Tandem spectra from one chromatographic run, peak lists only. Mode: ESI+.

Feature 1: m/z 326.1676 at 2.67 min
70.030   0.08
84.048   0.07
103.024   0.10
116.042   0.17
120.053   1.00
121.056   0.08
129.076   0.48
130.079   0.03
136.050   0.17
226.138   0.23
247.129   0.03
274.142   0.05
279.121   0.09
292.153   0.04
320.150   0.09

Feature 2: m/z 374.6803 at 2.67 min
70.030   0.15
84.012   0.04
84.048   0.06
102.025   0.05
104.023   0.08
120.053   0.16
122.033   0.06
129.076   0.17
130.060   0.11
140.045   0.05
147.088   0.30
155.058   0.06
167.059   0.83
168.062   0.08
183.128   0.04
185.072   0.37
186.075   0.04
215.067   0.04
217.116   0.31
218.119   0.05
226.138   0.16
233.079   0.19
244.150   1.00
245.113   0.11
245.153   0.13
337.213   0.04

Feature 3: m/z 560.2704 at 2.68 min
70.030   0.15
86.064   0.07
115.058   0.07
120.053   0.20
127.059   0.05
129.075   0.10
141.077   0.30
143.056   0.05
155.058   0.08
169.075   0.46
170.078   0.04
171.054   0.11
171.090   0.05
183.129   0.07
189.066   0.05
190.103   0.10
199.089   0.05
211.126   0.06
217.115   0.11
226.102   0.07
244.114   0.10
245.098   1.00
246.101   0.15
298.141   0.05
316.155   0.08
341.172   0.07
392.175   0.09
560.270   0.07

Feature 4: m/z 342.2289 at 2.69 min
70.030   0.26
86.064   0.23
183.128   0.12
199.161   0.04
211.126   0.03
229.138   1.00
230.141   0.09

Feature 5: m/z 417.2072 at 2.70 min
70.030   0.15
116.043   0.13
120.053   0.20
127.060   1.00
128.063   0.09
155.058   0.95
156.061   0.09
171.055   0.03
211.126   0.14
217.116   0.06
263.125   0.04
274.141   0.05
302.147   0.05

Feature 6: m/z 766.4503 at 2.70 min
84.048   0.05
129.076   0.43
155.058   0.07
169.112   0.21
197.109   0.23
240.118   0.06
268.152   0.16
286.163   0.07
325.213   0.05
351.159   0.05
368.185   0.07
399.254   0.36
400.257   0.09
422.233   0.05
439.225   0.08
465.242   0.11
479.258   0.06
511.285   0.06
527.354   0.05
536.318   0.11
564.313   0.24
565.315   0.07
568.309   0.10
607.356   0.05
635.352   0.16
636.354   0.07
764.433   0.28
766.449   1.00

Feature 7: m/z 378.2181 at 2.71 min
70.030   0.26
84.048   0.09
86.064   0.06
103.024   0.07
110.042   0.07
120.053   1.00
121.056   0.11
127.060   0.20
129.076   0.24
130.060   0.10
147.088   0.26
155.058   0.62
156.060   0.07
167.059   0.08
183.129   0.35
211.126   0.06
217.116   0.10
226.138   0.14
240.155   0.13
244.150   1.00
245.153   0.15
252.119   0.17
263.125   0.05
304.680   0.15
305.182   0.06
337.214   0.38
338.216   0.08
365.210   0.17

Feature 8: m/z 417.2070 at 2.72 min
70.030   0.16
86.028   0.04
116.043   0.13
120.053   0.21
127.060   1.00
128.063   0.08
155.058   0.88
156.061   0.09
171.055   0.05
172.093   0.06
211.126   0.26
217.118   0.12
263.124   0.04
274.142   0.04
302.155   0.07

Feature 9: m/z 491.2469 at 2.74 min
70.030   0.43
86.064   0.13
98.029   0.06
116.042   0.28
120.053   0.08
126.028   0.08
136.050   0.68
166.064   0.06
169.111   0.10
183.128   0.86
184.132   0.09
197.109   0.10
201.104   0.13
211.126   0.80
212.129   0.10
229.137   0.06
233.112   1.00
234.116   0.13
261.109   0.49
262.111   0.07
263.125   0.68
264.128   0.13
279.121   0.38
295.153   0.06
374.199   0.15
376.178   0.18
392.211   0.10
489.267   0.10

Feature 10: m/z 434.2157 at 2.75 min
70.030   0.26
84.048   0.12
110.042   0.48
116.042   0.08
120.053   0.23
129.076   0.51
141.077   0.21
166.038   0.13
166.064   0.08
169.075   0.27
176.097   0.11
207.131   0.10
217.116   0.14
221.122   0.08
223.139   0.08
226.102   0.11
234.108   0.07
235.104   0.09
244.114   0.11
245.113   0.06
251.135   0.17
263.125   1.00
264.128   0.19
289.147   0.06
337.141   0.09
351.241   0.08
355.152   0.14
434.216   0.12

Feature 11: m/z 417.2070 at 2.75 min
70.030   0.16
116.042   0.13
120.053   0.21
127.060   1.00
128.063   0.09
155.058   0.89
156.061   0.09
211.126   0.28
217.117   0.07
263.125   0.04
274.142   0.04
302.138   0.05

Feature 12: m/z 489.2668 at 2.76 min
70.030   0.35
86.064   0.15
98.030   0.07
116.042   0.30
120.053   0.09
126.028   0.08
136.050   0.76
137.053   0.07
169.111   0.07
171.054   0.06
183.128   0.74
184.131   0.09
211.126   0.65
212.129   0.12
217.115   0.06
229.138   0.17
233.112   1.00
234.115   0.18
244.113   0.08
261.109   0.49
262.111   0.10
263.124   0.12
279.120   0.34
280.124   0.07
374.199   0.13
376.178   0.14
392.210   0.06
489.267   0.10

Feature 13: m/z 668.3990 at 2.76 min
70.030   0.09
86.064   0.09
126.028   0.07
147.052   0.06
155.058   0.05
171.055   0.04
183.129   0.34
184.132   0.04
195.093   0.06
211.126   0.38
212.129   0.05
248.109   0.19
308.185   0.24
309.188   0.05
312.181   0.10
391.226   0.04
393.279   0.05
409.239   0.11
421.274   0.10
440.245   0.05
458.256   0.25
459.259   0.07
522.326   0.08
537.301   0.05
555.312   1.00
556.315   0.35
557.318   0.06
668.398   0.41

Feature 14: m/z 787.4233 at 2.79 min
86.064   0.04
133.035   0.05
171.091   0.07
181.077   0.14
199.089   0.17
203.084   0.07
212.085   0.06
215.122   0.06
231.081   0.27
232.085   0.04
246.129   0.17
294.169   0.18
312.181   0.15
327.156   0.08
344.172   0.11
347.183   0.04
426.229   0.05
427.214   0.11
444.240   1.00
445.244   0.26
446.246   0.04
524.269   0.07
542.280   0.08
557.327   0.08
637.357   0.07
655.367   0.10
656.371   0.04
787.422   0.10

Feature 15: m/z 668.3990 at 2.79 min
70.030   0.09
86.064   0.09
126.028   0.06
147.052   0.05
171.055   0.05
183.129   0.35
184.132   0.04
195.093   0.05
211.126   0.39
212.129   0.06
244.113   0.05
248.109   0.21
308.185   0.24
309.188   0.05
312.180   0.10
391.227   0.05
393.279   0.05
409.238   0.12
421.275   0.09
440.245   0.06
458.256   0.26
459.258   0.06
522.326   0.07
537.300   0.06
555.312   1.00
556.315   0.34
557.317   0.06
668.399   0.40

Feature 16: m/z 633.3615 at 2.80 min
70.030   0.12
86.064   0.19
101.041   0.11
126.028   0.05
182.061   0.14
183.129   0.96
184.132   0.13
211.126   1.00
212.129   0.15
242.134   0.23
247.092   0.18
292.117   0.75
293.102   0.67
294.105   0.11
306.206   0.07
310.129   0.55
311.131   0.11
324.217   0.16
339.193   0.58
340.195   0.14
341.245   0.06
423.218   0.08
452.282   0.24
453.284   0.07
503.248   0.08
520.274   0.47
521.277   0.17
633.361   0.74

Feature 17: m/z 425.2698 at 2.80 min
70.030   0.35
72.046   0.04
86.064   0.17
98.030   0.08
116.042   0.27
120.053   0.05
126.028   0.07
129.076   0.03
136.050   0.11
155.058   0.08
169.112   1.00
170.115   0.12
183.129   0.88
184.131   0.09
197.109   0.50
198.112   0.07
211.126   0.94
212.129   0.12
215.121   0.14
217.116   0.04
231.154   0.04
244.151   0.04
263.125   0.16
310.200   0.13
312.181   0.07
328.212   0.07
425.269   0.04

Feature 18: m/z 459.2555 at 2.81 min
70.030   0.21
98.030   0.08
126.028   0.10
169.112   0.33
170.115   0.05
195.094   0.05
197.109   0.18
263.125   1.00
264.128   0.20
360.183   0.66
361.186   0.17

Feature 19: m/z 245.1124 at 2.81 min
70.030   0.15
98.029   0.06
103.024   0.08
120.053   0.53
121.057   0.03
125.044   0.03
131.023   0.03
137.045   0.04
148.051   0.05
153.042   0.14
154.050   1.00
155.054   0.05
172.090   0.17
217.116   0.07
245.113   0.06

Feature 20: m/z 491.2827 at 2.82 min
70.030   0.18
116.042   0.10
120.053   0.09
129.076   0.05
136.050   0.50
137.053   0.05
169.112   0.03
183.128   0.05
217.116   0.03
226.138   0.06
227.086   0.06
229.138   1.00
230.141   0.17
235.128   0.15
236.130   0.03
245.113   0.11

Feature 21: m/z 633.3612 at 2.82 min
70.030   0.14
86.064   0.20
101.041   0.11
131.092   0.05
182.060   0.15
183.128   0.98
184.132   0.13
211.126   1.00
212.129   0.15
242.134   0.23
247.092   0.20
292.117   0.76
293.102   0.65
294.105   0.11
306.206   0.08
310.128   0.51
311.131   0.10
324.217   0.16
339.193   0.55
340.194   0.13
341.245   0.06
423.217   0.07
452.282   0.20
453.284   0.07
503.247   0.07
520.274   0.42
521.277   0.15
633.360   0.63

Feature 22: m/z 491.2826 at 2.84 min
70.030   0.29
84.048   0.04
86.064   0.04
116.043   0.25
120.053   0.26
129.076   0.16
136.050   0.58
137.053   0.07
147.052   0.06
169.112   0.10
183.128   0.08
197.109   0.07
199.089   0.05
211.126   0.03
217.116   0.09
226.138   0.13
227.086   0.20
229.103   0.05
229.138   1.00
230.141   0.17
235.128   0.16
244.114   0.09
245.113   0.22
261.109   0.03
326.160   0.04
344.173   0.05
373.215   0.04
389.212   0.06

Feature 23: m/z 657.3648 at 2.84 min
70.030   0.16
86.064   0.08
126.028   0.08
171.091   0.10
181.077   0.11
183.129   0.56
184.132   0.08
199.089   0.15
201.104   0.08
211.126   0.50
212.128   0.08
217.116   0.11
245.098   0.46
249.112   0.10
280.152   0.11
296.148   0.15
298.164   0.10
316.176   0.09
395.222   0.14
409.239   0.10
427.249   0.10
447.223   0.29
490.299   0.11
508.310   0.16
544.278   1.00
545.281   0.33
546.280   0.09
657.365   0.35

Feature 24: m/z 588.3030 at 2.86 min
70.030   0.22
86.064   0.08
120.053   0.16
127.060   0.06
129.076   0.08
155.058   0.11
166.064   0.29
169.112   1.00
170.115   0.11
171.055   0.11
181.077   0.18
183.128   0.10
189.067   0.06
197.109   0.68
198.112   0.11
209.073   0.21
211.127   0.06
226.101   0.06
229.101   0.06
244.113   0.06
244.150   0.07
263.125   0.83
264.127   0.16
326.160   0.43
327.164   0.09
374.162   0.07
392.175   0.05
588.302   0.11

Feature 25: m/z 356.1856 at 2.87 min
70.030   0.25
84.048   0.26
86.064   0.19
110.042   1.00
111.045   0.08
116.044   0.06
120.053   0.33
129.076   0.47
154.063   0.06
156.053   0.05
166.039   0.24
166.063   0.08
176.097   0.20
178.113   0.06
183.129   0.06
199.089   0.14
201.105   0.10
217.117   0.08
223.137   0.11
233.122   0.06
234.108   0.10
235.102   0.12
251.135   0.21
263.125   0.48
264.128   0.07
284.185   0.08
291.133   0.14
294.169   0.21

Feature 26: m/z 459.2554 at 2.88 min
70.030   0.24
98.029   0.08
126.028   0.10
169.111   0.32
170.114   0.04
195.093   0.04
197.109   0.18
263.125   1.00
264.128   0.20
360.183   0.63
361.186   0.16

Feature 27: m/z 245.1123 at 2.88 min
70.030   0.13
98.029   0.20
103.024   0.09
120.053   0.81
121.057   0.06
126.052   0.04
137.045   0.03
153.042   0.12
154.050   1.00
155.053   0.06
172.090   0.17
217.116   0.07
245.113   0.08

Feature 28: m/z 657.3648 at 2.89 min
70.030   0.21
86.064   0.10
126.028   0.10
136.050   0.10
171.054   0.12
181.077   0.13
183.129   0.62
184.132   0.14
189.067   0.13
199.088   0.16
201.104   0.10
211.126   0.62
212.129   0.16
279.121   0.27
280.124   0.29
280.150   0.14
281.126   0.15
296.148   0.16
395.222   0.15
409.238   0.10
427.249   0.15
447.223   0.29
490.298   0.12
508.309   0.17
544.278   1.00
545.280   0.34
654.340   0.11
657.364   0.35

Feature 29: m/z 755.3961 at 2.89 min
70.030   0.13
86.064   0.14
127.060   0.10
129.076   0.11
155.058   0.20
167.059   0.09
171.054   0.32
183.129   0.12
184.087   0.12
189.067   0.09
201.104   0.10
211.126   0.12
212.085   0.65
213.087   0.10
226.102   0.11
229.138   1.00
230.141   0.13
244.113   0.42
245.114   0.09
247.096   0.12
284.147   0.12
301.175   0.21
302.159   0.21
343.188   0.10
401.179   0.19
440.244   0.68
441.247   0.20
755.396   0.19

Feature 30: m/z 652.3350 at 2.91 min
70.030   0.08
136.050   0.20
183.128   0.24
184.132   0.03
211.126   0.34
212.129   0.05
233.112   0.14
261.109   0.10
279.121   1.00
280.124   0.18
356.188   0.03
374.199   0.13
375.202   0.04
442.192   0.12
443.195   0.04
539.248   0.04
652.334   0.16

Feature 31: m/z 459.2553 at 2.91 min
70.030   0.24
72.046   0.04
86.064   0.04
98.029   0.08
120.053   0.05
126.028   0.10
127.060   0.05
155.058   0.06
166.064   0.04
169.111   0.45
170.114   0.05
183.129   0.04
195.093   0.05
197.109   0.23
198.111   0.03
263.125   1.00
264.128   0.20
360.183   0.61
361.186   0.17
362.192   0.04

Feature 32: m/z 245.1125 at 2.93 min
70.030   0.14
98.029   0.21
103.024   0.10
120.053   0.85
121.056   0.06
125.044   0.03
126.051   0.04
137.045   0.04
153.042   0.14
154.050   1.00
155.053   0.05
172.090   0.17
217.116   0.06
245.113   0.07

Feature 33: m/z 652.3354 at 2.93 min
70.030   0.12
86.064   0.05
136.050   0.22
183.129   0.28
184.132   0.03
211.126   0.40
212.129   0.06
229.138   0.04
233.112   0.15
261.109   0.09
279.121   1.00
280.124   0.20
326.197   0.04
356.189   0.04
374.199   0.12
375.202   0.03
427.249   0.07
442.192   0.11
443.195   0.03
539.248   0.05
544.279   0.05
652.334   0.15

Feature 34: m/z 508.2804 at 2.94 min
70.030   0.25
120.053   0.28
129.076   0.14
136.050   0.87
137.053   0.09
147.089   0.20
155.058   0.41
183.129   0.41
217.116   0.80
218.119   0.14
226.138   0.18
233.112   0.37
240.155   0.13
244.150   1.00
245.113   0.31
245.153   0.16
252.119   0.28
261.109   0.36
304.680   0.14
337.214   0.85
338.217   0.20
365.210   0.54
366.213   0.14
408.184   0.10
426.746   0.16
427.248   0.11
484.288   0.12
508.281   0.12

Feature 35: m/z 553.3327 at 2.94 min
70.030   0.08
86.064   0.05
110.042   0.03
126.028   0.05
141.077   0.03
155.094   0.06
183.093   0.05
183.128   0.03
195.093   0.05
200.120   0.29
201.124   0.03
228.117   0.07
229.138   0.91
230.141   0.13
326.197   1.00
327.200   0.23

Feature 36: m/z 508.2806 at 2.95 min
70.030   0.29
120.053   0.29
129.076   0.14
136.050   0.98
137.053   0.10
147.088   0.20
155.058   0.42
183.129   0.42
217.116   0.79
218.119   0.15
226.138   0.19
229.138   0.45
233.112   0.37
240.155   0.14
244.150   1.00
245.113   0.32
245.153   0.15
252.119   0.30
261.109   0.35
304.680   0.13
337.214   0.84
338.217   0.21
365.210   0.54
366.213   0.14
426.746   0.14
427.248   0.10
484.288   0.12
508.281   0.09

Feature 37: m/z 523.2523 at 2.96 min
70.030   0.23
98.029   0.03
116.042   0.33
120.053   0.52
121.056   0.06
126.028   0.04
136.050   0.88
137.054   0.10
169.111   0.03
211.125   0.03
215.121   0.06
217.116   1.00
218.119   0.17
233.112   0.76
234.115   0.14
245.113   0.54
246.116   0.11
261.109   0.71
262.112   0.14
263.124   0.44
264.128   0.08
360.183   0.17
361.186   0.05
408.185   0.18
409.188   0.06
523.252   0.13

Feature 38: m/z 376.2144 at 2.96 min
70.030   0.65
71.034   0.04
84.048   0.05
86.064   0.25
98.030   0.04
103.024   0.05
110.042   0.12
120.053   0.94
121.057   0.08
129.076   0.10
132.075   0.03
155.058   0.04
166.063   0.12
167.063   0.03
183.128   0.46
184.133   0.06
185.144   0.05
211.125   0.11
217.116   0.11
229.138   0.94
230.140   0.14
245.113   0.03
263.125   1.00
264.129   0.15
279.157   0.05

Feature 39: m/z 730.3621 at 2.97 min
70.030   0.12
84.048   0.03
129.076   0.09
147.089   0.11
155.058   0.04
167.060   0.03
171.054   0.07
183.129   0.06
211.126   0.06
217.116   0.27
218.119   0.05
226.138   0.16
229.137   0.03
244.150   1.00
245.113   0.08
245.154   0.14
302.160   0.10
340.123   0.19
341.127   0.04
391.226   0.05
439.286   0.05
459.201   0.04
488.282   0.13
489.286   0.04
608.376   0.03
730.361   0.74

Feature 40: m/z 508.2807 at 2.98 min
70.030   0.32
120.053   0.30
129.076   0.19
136.050   1.00
137.054   0.10
147.089   0.20
155.058   0.45
183.129   0.42
217.116   0.78
218.119   0.13
226.138   0.22
229.138   0.90
230.141   0.16
233.112   0.34
240.155   0.13
244.150   0.97
245.112   0.32
245.154   0.14
249.144   0.11
252.119   0.28
261.109   0.35
304.680   0.12
337.214   0.81
338.216   0.19
365.210   0.51
366.213   0.13
426.745   0.13
484.288   0.11

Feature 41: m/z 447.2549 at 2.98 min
70.030   0.27
86.064   0.18
120.053   0.07
141.077   0.97
142.080   0.09
166.064   0.10
169.075   1.00
170.078   0.11
183.128   0.91
184.131   0.13
211.125   0.39
212.130   0.05
229.138   0.04
279.157   0.24
280.160   0.05
282.168   0.10
376.215   0.25
377.218   0.06
447.255   0.05

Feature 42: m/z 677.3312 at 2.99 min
70.030   0.07
116.042   0.12
120.053   0.14
136.050   0.13
155.058   0.16
171.055   0.04
173.070   0.31
217.116   0.09
233.112   0.21
234.116   0.03
245.113   0.09
261.109   0.27
262.113   0.04
270.131   1.00
271.134   0.15
390.174   0.05
408.185   0.12
409.188   0.03
417.207   0.14
418.210   0.04
505.240   0.04
514.262   0.04
562.265   0.03
677.330   0.38

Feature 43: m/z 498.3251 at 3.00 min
70.030   0.06
86.064   0.05
127.060   0.48
128.063   0.04
155.058   1.00
156.061   0.10
183.129   0.08
185.144   0.03
211.126   0.03
229.138   0.15
231.153   0.04
240.155   0.20
241.157   0.04
250.140   0.04
268.152   0.26
269.154   0.05
339.229   0.08
367.225   0.04

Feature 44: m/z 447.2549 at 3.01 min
70.030   0.34
86.064   0.17
120.053   0.11
129.076   0.05
141.077   0.96
142.080   0.10
159.069   0.03
166.064   0.11
169.075   1.00
170.079   0.10
183.129   0.93
184.132   0.12
211.126   0.36
212.128   0.06
229.137   0.04
279.157   0.21
280.161   0.05
282.168   0.09
376.215   0.22
377.218   0.06
447.255   0.04

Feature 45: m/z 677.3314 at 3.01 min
70.030   0.08
86.064   0.03
116.043   0.13
120.053   0.16
127.060   0.04
136.050   0.15
155.058   0.21
171.054   0.05
173.071   0.35
174.074   0.03
189.067   0.04
217.116   0.10
233.112   0.22
234.115   0.03
245.113   0.11
261.109   0.29
262.112   0.05
263.123   0.05
270.131   1.00
271.134   0.15
302.138   0.03
390.174   0.06
408.185   0.11
417.207   0.13
418.209   0.04
505.240   0.03
514.262   0.04
677.330   0.34

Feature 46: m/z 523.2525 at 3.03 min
70.030   0.26
98.030   0.04
116.043   0.33
120.053   0.57
121.057   0.05
126.028   0.04
136.050   0.95
137.053   0.10
217.116   1.00
218.119   0.18
233.112   0.78
234.115   0.14
245.113   0.54
246.116   0.10
261.109   0.70
262.112   0.14
263.125   0.43
264.128   0.08
360.184   0.16
361.185   0.04
408.185   0.16
409.188   0.05
523.253   0.11

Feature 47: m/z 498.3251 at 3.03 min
70.030   0.07
86.064   0.06
127.060   0.48
128.063   0.04
155.058   1.00
156.061   0.10
183.129   0.12
185.144   0.04
211.126   0.05
231.154   0.04
240.154   0.19
241.158   0.03
250.141   0.03
268.152   0.26
269.154   0.05
339.229   0.07
367.225   0.04

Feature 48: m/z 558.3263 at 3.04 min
70.030   0.10
126.028   0.06
136.050   0.09
155.058   0.04
171.128   0.08
183.129   0.10
195.093   0.06
199.125   0.05
211.126   0.05
217.116   0.06
229.138   0.04
244.150   0.04
263.125   1.00
264.128   0.19
327.200   0.03
337.214   0.05
360.183   0.86
361.186   0.23

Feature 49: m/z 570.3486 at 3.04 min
70.030   0.09
86.064   0.05
169.112   0.03
171.055   0.03
183.128   0.07
197.109   0.11
211.126   0.04
215.121   0.53
216.125   0.07
225.106   0.04
226.102   0.07
229.138   1.00
230.141   0.15
243.118   0.26
244.120   0.05
302.159   0.06
328.213   0.05

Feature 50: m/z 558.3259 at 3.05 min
70.030   0.12
110.042   0.04
120.053   0.04
126.028   0.06
136.050   0.11
155.058   0.05
167.096   0.03
171.127   0.09
183.128   0.16
195.093   0.06
199.125   0.04
211.126   0.10
217.116   0.07
229.138   0.06
230.142   0.04
235.128   0.04
244.150   0.04
245.113   0.03
263.125   1.00
264.128   0.18
326.197   0.03
327.200   0.05
337.213   0.06
360.183   0.89
361.186   0.25
365.210   0.04

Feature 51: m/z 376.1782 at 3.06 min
70.030   0.44
84.012   0.11
91.023   0.07
102.025   0.08
119.022   0.08
120.053   1.00
121.057   0.10
136.050   0.89
137.052   0.11
166.063   0.17
169.112   0.75
170.038   0.07
170.115   0.10
181.075   0.07
183.128   0.07
197.109   0.42
229.138   0.29
233.112   0.46
234.116   0.07
261.109   0.55
262.112   0.10
263.125   0.18
314.176   0.11
326.161   0.27
342.172   0.29
343.175   0.06
360.183   0.20
361.186   0.05

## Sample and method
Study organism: Skin microbe isolates
Acquired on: impact HD
Sample: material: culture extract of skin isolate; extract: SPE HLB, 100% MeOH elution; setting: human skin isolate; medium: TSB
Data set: Human Skin Microbiome Isolates
